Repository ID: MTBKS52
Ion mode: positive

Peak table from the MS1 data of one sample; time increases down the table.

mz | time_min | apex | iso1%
401.292 | 17.41 | 4.1e1 | -
703.696 | 17.41 | 3.4e1 | -
598.637 | 17.41 | 3.3e1 | -
505.454 | 17.41 | 2.8e1 | -
469.463 | 17.41 | 1.6e1 | -
577.555 | 17.42 | 6.0e1 | -
682.651 | 17.42 | 5.4e1 | -
673.643 | 17.42 | 4.9e1 | -
641.597 | 17.42 | 4.7e1 | -
520.491 | 17.42 | 4.0e1 | -
570.595 | 17.42 | 4.0e1 | -
735.717 | 17.42 | 3.0e1 | -
541.572 | 17.42 | 2.8e1 | -
103.959 | 17.42 | 2.3e1 | -
583.497 | 17.42 | 2.1e1 | -
573.513 | 17.43 | 4.8e1 | -
544.487 | 17.43 | 3.9e1 | -
677.464 | 17.43 | 1.6e1 | -
158.969 | 17.43 | 1.4e1 | -
716.698 | 17.44 | 6.2e1 | -
567.578 | 17.44 | 5.7e1 | -
510.513 | 17.44 | 5.2e1 | -
611.637 | 17.44 | 4.8e1 | -
487.380 | 17.44 | 3.4e1 | -
507.470 | 17.44 | 3.2e1 | -
371.290 | 17.44 | 2.6e1 | -
514.550 | 17.44 | 2.5e1 | -
490.429 | 17.44 | 1.9e1 | -
603.571 | 17.45 | 6.2e1 | -
617.584 | 17.45 | 5.9e1 | -
589.555 | 17.45 | 5.6e1 | -
657.608 | 17.45 | 4.9e1 | -
539.532 | 17.45 | 4.4e1 | -
102.133 | 17.45 | 3.1e1 | -
518.473 | 17.45 | 3.0e1 | -
553.555 | 17.45 | 5.3e1 | -
691.424 | 17.45 | 5.2e1 | -
655.594 | 17.45 | 4.4e1 | -
512.525 | 17.45 | 4.3e1 | -
754.418 | 17.45 | 3.4e1 | -
